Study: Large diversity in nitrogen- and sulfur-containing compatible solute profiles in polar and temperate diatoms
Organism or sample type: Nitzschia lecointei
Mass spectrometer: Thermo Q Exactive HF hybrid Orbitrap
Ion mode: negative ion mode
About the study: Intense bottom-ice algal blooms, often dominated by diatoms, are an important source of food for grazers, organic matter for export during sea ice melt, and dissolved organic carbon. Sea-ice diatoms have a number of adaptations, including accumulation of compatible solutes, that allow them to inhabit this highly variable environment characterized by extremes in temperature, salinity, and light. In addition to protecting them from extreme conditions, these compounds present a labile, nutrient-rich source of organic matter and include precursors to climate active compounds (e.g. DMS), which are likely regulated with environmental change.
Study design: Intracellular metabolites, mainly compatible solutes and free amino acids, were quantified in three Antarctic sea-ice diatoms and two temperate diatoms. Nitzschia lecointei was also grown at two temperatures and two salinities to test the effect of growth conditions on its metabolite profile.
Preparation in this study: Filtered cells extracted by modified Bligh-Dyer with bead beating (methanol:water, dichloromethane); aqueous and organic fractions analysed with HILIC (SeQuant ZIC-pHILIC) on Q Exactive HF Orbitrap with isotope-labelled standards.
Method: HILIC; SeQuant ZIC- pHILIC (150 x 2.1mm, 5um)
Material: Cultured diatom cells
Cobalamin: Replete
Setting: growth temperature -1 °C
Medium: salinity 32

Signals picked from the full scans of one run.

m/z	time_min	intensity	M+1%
206.163	13.18	9.6e4	-
324.135	13.19	1.2e5	-
303.169	13.21	3.5e5	-
426.022	13.21	1.0e5	-
323.145	13.24	4.6e5	-
148.051	13.25	6.9e5	-
82.040	13.25	6.8e5	-
120.056	13.25	6.7e5	-
107.024	13.25	6.7e5	-
157.051	13.25	6.4e5	-
95.024	13.25	6.4e5	-
98.024	13.25	6.3e5	-
603.334	13.25	6.0e5	31
65.997	13.25	6.0e5	-
81.045	13.25	5.8e5	-
110.035	13.25	5.7e5	-
163.062	13.25	5.7e5	-
150.066	13.25	5.3e5	-
86.024	13.25	5.0e5	-
159.067	13.25	4.9e5	-
124.051	13.25	4.4e5	-
90.009	13.25	4.3e5	-
108.019	13.25	4.3e5	-
111.055	13.25	4.1e5	-
93.008	13.25	4.1e5	-
162.067	13.25	3.9e5	-
147.067	13.25	3.9e5	-
99.019	13.25	3.7e5	-
149.046	13.25	3.6e5	-
138.066	13.25	3.6e5	-
114.019	13.25	3.3e5	-
125.035	13.25	3.3e5	-
97.040	13.25	3.1e5	-
144.056	13.25	2.8e5	-
177.078	13.25	2.7e5	-
190.073	13.25	2.6e5	-
161.046	13.25	2.5e5	-
187.062	13.25	2.3e5	-
96.008	13.25	2.3e5	-
116.024	13.25	2.2e5	-
202.073	13.25	2.2e5	-
227.479	13.25	2.0e5	-
173.046	13.25	1.9e5	-
166.061	13.25	1.7e5	-
183.067	13.25	1.4e5	-
127.050	13.25	1.2e5	-
112.998	13.25	9.6e4	-
339.110	13.27	1.8e5	-
323.133	13.28	5.6e5	-
189.040	13.28	1.6e5	-
259.141	13.30	3.5e5	-
186.078	13.30	3.4e5	-
160.051	13.30	1.7e5	-
198.078	13.30	1.7e5	-
146.072	13.30	1.7e5	-
105.045	13.31	6.1e5	-
61.004	13.31	5.1e5	-
194.905	13.31	1.6e5	-
94.029	13.31	1.4e5	-
61.998	13.34	1.9e5	-
171.011	13.34	1.1e5	-
149.008	13.36	4.8e5	-
115.003	13.36	1.4e5	-
61.010	13.37	2.3e5	-
191.019	13.37	1.7e5	-
123.901	13.37	1.5e5	-
497.098	13.39	2.9e5	-
120.056	13.40	5.6e5	-
131.035	13.40	5.0e5	-
171.067	13.40	3.3e5	-
173.083	13.40	1.5e5	-
65.013	13.42	6.8e5	-
138.970	13.42	2.3e5	-
60.974	13.42	1.4e5	-
61.004	13.43	3.7e5	-
103.998	13.43	1.5e5	-
142.981	13.45	1.4e5	-
97.979	13.46	3.7e5	-
139.973	13.46	1.7e5	-
60.869	13.48	6.7e5	-
238.945	13.48	4.2e5	-
275.089	13.49	7.0e5	-
142.972	13.49	5.7e5	-
116.927	13.49	5.4e5	-
367.036	13.49	2.4e5	-
429.221	13.49	2.3e5	-
362.051	13.51	1.9e5	-
91.021	13.51	1.1e5	-
87.044	13.52	1.3e5	-
259.023	13.54	5.5e5	-
373.056	13.55	1.4e5	-
76.969	13.57	3.0e5	-
82.029	13.58	4.9e5	-
196.885	13.58	2.7e5	-
137.940	13.58	2.6e5	-
259.840	13.58	2.0e5	-
60.947	13.62	4.4e5	-
96.870	13.63	5.4e5	-
227.481	13.63	5.0e5	-
214.080	13.63	2.8e5	-
97.047	13.65	4.1e5	-
197.922	13.65	2.3e5	-
254.894	13.66	3.5e5	-
95.951	13.68	6.6e5	-
198.927	13.68	4.6e5	-
218.905	13.68	4.1e5	-
332.838	13.68	3.5e5	-
178.912	13.68	3.0e5	-
232.874	13.69	4.9e5	-
218.894	13.69	2.7e5	-
61.017	13.71	5.8e5	-
100.959	13.71	5.2e5	-
227.477	13.72	5.4e5	-
198.919	13.72	4.9e5	-
60.957	13.77	2.7e5	-
61.027	13.78	3.6e5	-
132.029	13.78	3.4e5	-
137.940	13.80	3.9e5	-
60.957	13.80	3.9e5	-
150.066	13.80	3.5e5	-
138.937	13.80	2.7e5	-
145.051	13.81	7.1e5	-
157.123	13.83	2.6e5	-
71.013	13.85	3.4e5	-
283.264	13.85	3.1e5	-
135.944	13.85	2.3e5	-
236.884	13.86	4.0e5	-
337.907	13.89	2.8e5	-
259.840	13.94	1.9e5	-
61.017	13.96	6.7e5	-
220.939	13.96	2.6e5	-
60.947	13.97	4.6e5	-
434.814	13.99	2.9e5	-
196.885	14.02	2.7e5	-
103.998	14.02	1.8e5	-
209.030	14.04	3.4e5	-
259.023	14.05	3.1e5	-
165.040	14.07	4.7e5	-
61.003	14.07	3.0e5	-
114.935	14.07	1.6e5	-
195.992	14.07	1.1e5	-
111.008	14.08	4.5e5	-
76.969	14.08	3.2e5	-
128.967	14.08	2.0e5	-
238.879	14.08	1.2e5	-
214.080	14.10	2.4e5	-
88.003	14.10	1.6e5	-
100.039	14.10	1.0e5	-
61.036	14.11	2.9e5	-
60.869	14.13	7.0e5	-
212.989	14.13	2.6e5	-
126.988	14.13	9.0e4	-
60.978	14.15	2.4e5	-
149.008	14.15	1.8e5	-
84.008	14.16	2.0e5	-
312.856	14.16	9.7e4	-
61.005	14.18	2.3e5	-
146.035	14.18	2.1e5	-
112.998	14.18	1.2e5	-
611.145	14.19	4.0e5	-
60.967	14.22	6.9e5	-
140.965	14.22	1.7e5	-
158.934	14.22	1.4e5	-
115.003	14.22	9.7e4	-
159.067	14.24	7.0e5	-
124.051	14.24	6.9e5	-
171.067	14.24	6.9e5	-
150.066	14.24	6.4e5	-
175.062	14.24	6.3e5	-
107.024	14.24	6.2e5	-
133.051	14.24	6.2e5	-
147.067	14.24	6.1e5	-
86.024	14.24	5.8e5	-
90.009	14.24	5.7e5	-
186.078	14.24	5.7e5	-
189.078	14.24	5.4e5	-
162.066	14.24	5.2e5	-
149.046	14.24	5.0e5	-
138.066	14.24	4.9e5	-
97.040	14.24	4.6e5	-
121.040	14.24	4.5e5	-
99.019	14.24	4.4e5	-
93.008	14.24	4.4e5	-
187.062	14.24	3.8e5	-
111.019	14.24	3.5e5	-
161.046	14.24	3.4e5	-
160.051	14.24	3.3e5	-
177.078	14.24	3.3e5	-
198.078	14.24	3.2e5	-
135.055	14.24	2.9e5	-
116.024	14.24	2.6e5	-
202.073	14.24	2.5e5	-
173.083	14.24	2.5e5	-
96.056	14.24	2.5e5	-
185.082	14.24	2.2e5	-
184.062	14.24	2.1e5	-
133.040	14.24	2.0e5	-
201.078	14.24	1.7e5	-
164.046	14.24	1.7e5	-
183.067	14.24	1.4e5	-
